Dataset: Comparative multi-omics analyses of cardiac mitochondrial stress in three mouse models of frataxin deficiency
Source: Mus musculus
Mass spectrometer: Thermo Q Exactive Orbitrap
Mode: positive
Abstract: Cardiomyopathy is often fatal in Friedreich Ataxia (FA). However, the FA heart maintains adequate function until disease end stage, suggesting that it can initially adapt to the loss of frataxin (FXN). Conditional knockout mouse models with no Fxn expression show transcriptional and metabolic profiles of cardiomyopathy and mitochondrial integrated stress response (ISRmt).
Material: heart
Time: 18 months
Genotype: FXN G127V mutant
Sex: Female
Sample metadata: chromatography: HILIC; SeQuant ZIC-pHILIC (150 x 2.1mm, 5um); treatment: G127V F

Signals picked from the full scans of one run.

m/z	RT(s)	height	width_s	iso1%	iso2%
119.061	551	6.6e4	26	-	-
140.082	551	6.4e4	29	-	-
112.087	551	6.2e4	37	-	-
168.066	551	6.1e4	42	-	-
180.102	551	5.4e4	5	-	-
354.285	551	5.3e4	50	-	-
205.127	551	4.5e4	37	-	-
141.102	551	4.4e4	27	-	-
215.223	553	3.1e5	48	-	-
158.165	553	2.6e5	42	-	-
439.146	553	2.6e5	10	9	-
161.092	553	2.4e5	14	-	-
160.097	553	2.1e5	16	-	-
203.223	553	1.9e5	35	-	-
178.107	553	1.7e5	14	-	-
144.066	553	1.2e5	42	-	-
340.054	553	1.2e5	14	-	-
84.081	553	1.2e5	34	-	-
230.114	553	1.0e5	14	-	-
376.031	553	9.9e4	12	-	-
154.050	553	9.2e4	38	-	-
400.075	553	8.2e4	12	-	-
87.100	553	6.7e4	15	-	-
215.158	553	5.3e4	56	-	-
112.076	553	5.0e4	44	-	-
211.996	553	4.5e4	10	-	-
112.112	553	4.4e4	41	-	-
178.050	553	4.1e4	12	-	-
192.123	553	3.9e4	10	-	-
302.095	554	3.8e5	15	17	15
324.077	554	1.5e5	15	-	-
147.081	554	9.5e4	22	-	-
270.062	554	7.9e4	9	-	-
129.139	554	7.2e4	28	-	-
190.050	554	6.6e4	21	-	-
359.098	554	5.6e4	14	-	-
108.081	554	5.4e4	39	-	-
193.144	554	4.7e4	43	-	-
206.102	554	4.6e4	11	-	-
213.124	554	4.1e4	26	-	-
196.035	554	4.0e4	15	-	-
318.072	555	2.2e5	13	-	-
203.103	555	1.0e5	15	-	-
103.087	555	7.6e4	39	-	-
168.123	555	7.5e4	144	-	-
167.055	555	5.0e4	21	-	-
386.240	555	4.7e4	19	-	-
160.181	555	4.5e4	14	-	-
94.053	555	4.0e4	27	-	-
186.113	555	3.9e4	28	-	-
260.044	555	3.6e4	40	-	-
245.042	555	3.3e4	17	-	-
360.053	555	3.3e4	11	-	-
188.128	556	2.4e5	15	-	-
97.076	556	7.6e4	39	-	-
226.073	556	6.3e4	39	-	-
145.097	556	6.3e4	33	-	-
185.092	556	5.4e4	54	-	-
164.136	556	5.1e4	47	-	-
172.119	556	4.8e4	29	-	-
417.150	556	4.7e4	13	-	-
103.131	556	4.5e4	32	-	-
140.070	556	4.3e4	16	-	-
138.092	556	4.2e4	34	-	-
164.092	556	4.1e4	38	-	-
159.100	556	4.1e4	38	-	-
182.093	556	3.7e4	37	-	-
354.049	556	3.6e4	13	-	-
201.027	556	3.6e4	36	-	-
226.080	556	3.5e4	15	-	-
179.082	556	3.3e4	32	-	-
297.991	556	3.2e4	31	-	-
197.090	558	3.0e5	11	-	-
109.076	558	2.6e5	24	-	-
378.093	558	8.8e4	15	-	-
230.140	558	8.7e4	40	-	-
241.155	558	4.4e4	39	-	-
476.116	558	4.2e4	11	-	-
235.081	558	3.7e4	22	-	-
134.071	558	3.7e4	31	-	-
334.128	558	3.7e4	5	-	-
259.191	558	3.5e4	31	-	-
147.077	559	1.1e5	16	-	-
176.139	559	1.0e5	17	-	-
176.119	559	7.5e4	11	-	-
378.133	559	4.7e4	13	-	-
150.113	559	4.7e4	24	-	-
158.013	559	3.9e4	28	-	-
140.045	559	3.4e4	28	-	-
255.155	560	3.7e5	15	13	-
204.123	560	3.3e5	48	-	-
192.087	560	1.1e5	11	-	-
229.080	560	5.8e4	16	-	-
162.087	560	5.7e4	13	-	-
277.089	560	5.6e4	11	-	-
361.004	560	4.9e4	24	-	-
107.070	560	3.4e4	29	-	-
348.202	560	3.4e4	9	-	-
234.077	561	4.1e5	24	-	-
250.051	561	8.6e4	20	-	-
